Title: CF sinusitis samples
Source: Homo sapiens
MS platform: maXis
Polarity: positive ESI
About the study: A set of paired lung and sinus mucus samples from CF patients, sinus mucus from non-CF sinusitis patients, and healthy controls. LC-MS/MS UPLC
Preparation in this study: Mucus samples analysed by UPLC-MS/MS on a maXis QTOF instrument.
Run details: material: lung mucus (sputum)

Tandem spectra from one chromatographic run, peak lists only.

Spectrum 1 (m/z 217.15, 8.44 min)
98.98 (20), 100.73 (7), 109.10 (22), 112.99 (17), 131.00 (100), 132.01 (15), 133.00 (17), 148.09 (21), 148.11 (20), 149.01 (43), 149.45 (4), 157.07 (18), 167.02 (19), 174.13 (15), 176.14 (18), 217.11 (12), 217.17 (15)

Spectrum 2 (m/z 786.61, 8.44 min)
158.96 (4), 184.07 (100), 185.08 (8), 226.96 (5), 227.96 (4), 288.93 (6), 339.29 (5), 362.86 (4), 425.80 (4), 427.29 (11), 427.32 (6), 428.29 (5), 486.32 (4), 605.56 (5), 607.21 (5), 625.52 (6), 667.59 (4), 786.60 (14)

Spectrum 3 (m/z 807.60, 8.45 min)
131.07 (12), 146.98 (13), 184.08 (25), 232.13 (13), 295.17 (15), 381.30 (100), 382.31 (28), 403.28 (21), 448.34 (14), 449.28 (19), 466.34 (12), 485.25 (14), 529.95 (14), 558.79 (13), 625.52 (19), 627.52 (12), 631.37 (14), 749.51 (36)

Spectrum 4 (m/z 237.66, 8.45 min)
95.09 (20), 98.98 (22), 109.10 (13), 113.00 (22), 116.99 (15), 121.02 (18), 123.12 (16), 125.10 (12), 131.00 (100), 137.13 (14), 149.01 (80), 153.86 (17), 167.02 (15), 175.13 (17), 183.09 (13), 184.14 (14), 217.04 (14), 236.15 (16)

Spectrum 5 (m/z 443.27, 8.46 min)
118.05 (17), 125.00 (22), 177.02 (21), 177.09 (18), 195.02 (20), 230.12 (19), 238.12 (19), 308.06 (20), 323.23 (69), 324.23 (32), 325.22 (17), 339.22 (17), 341.24 (100), 342.24 (54), 343.25 (22), 345.54 (19), 359.25 (62), 400.24 (21)

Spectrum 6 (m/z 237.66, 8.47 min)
95.53 (39), 112.99 (50), 119.03 (41), 125.10 (14), 131.00 (100), 134.94 (23), 149.01 (30), 156.05 (30), 157.32 (15), 167.02 (30), 181.16 (31), 187.16 (17), 202.04 (25), 214.90 (29)

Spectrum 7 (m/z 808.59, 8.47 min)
145.09 (25), 146.98 (43), 184.07 (98), 185.08 (27), 208.00 (23), 226.96 (27), 312.18 (29), 340.31 (24), 359.22 (24), 381.30 (34), 385.87 (26), 574.76 (24), 603.54 (24), 625.51 (33), 748.55 (23), 749.51 (62), 794.48 (23), 808.59 (100)

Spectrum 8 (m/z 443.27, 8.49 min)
131.00 (21), 137.02 (17), 162.95 (21), 198.97 (17), 234.90 (18), 236.93 (17), 323.23 (59), 327.26 (16), 328.31 (16), 341.06 (20), 341.24 (100), 342.25 (20), 342.33 (15), 343.25 (18), 359.25 (17), 360.26 (17), 362.86 (17), 443.36 (17)

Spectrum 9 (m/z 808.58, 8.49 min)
133.09 (28), 184.07 (54), 185.08 (27), 208.00 (27), 264.92 (27), 382.30 (26), 417.15 (27), 421.92 (30), 447.27 (26), 526.78 (29), 533.77 (31), 561.22 (30), 625.53 (27), 626.51 (33), 667.23 (28), 749.51 (73), 750.52 (33), 808.58 (100)

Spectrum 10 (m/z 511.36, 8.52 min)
133.11 (19), 137.06 (22), 166.96 (18), 172.05 (18), 226.95 (20), 269.13 (23), 271.16 (26), 319.50 (21), 325.13 (24), 334.85 (21), 348.67 (20), 351.74 (30), 359.26 (19), 392.86 (21), 409.25 (26), 428.83 (22), 468.83 (22), 511.37 (100)

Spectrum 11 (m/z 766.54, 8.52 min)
90.62 (29), 117.07 (28), 164.02 (27), 173.09 (32), 184.08 (32), 272.52 (29), 292.90 (27), 294.93 (26), 346.20 (27), 480.32 (26), 560.80 (28), 583.53 (28), 609.80 (32), 625.52 (100), 626.53 (89), 627.52 (30), 727.48 (33), 763.52 (28)

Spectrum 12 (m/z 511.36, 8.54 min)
130.99 (13), 136.93 (16), 158.97 (10), 236.92 (16), 238.95 (9), 257.01 (12), 309.17 (9), 321.24 (11), 324.34 (16), 343.98 (10), 378.23 (11), 397.85 (10), 440.84 (14), 446.20 (12), 470.21 (15), 485.26 (10), 509.28 (10), 511.36 (100)
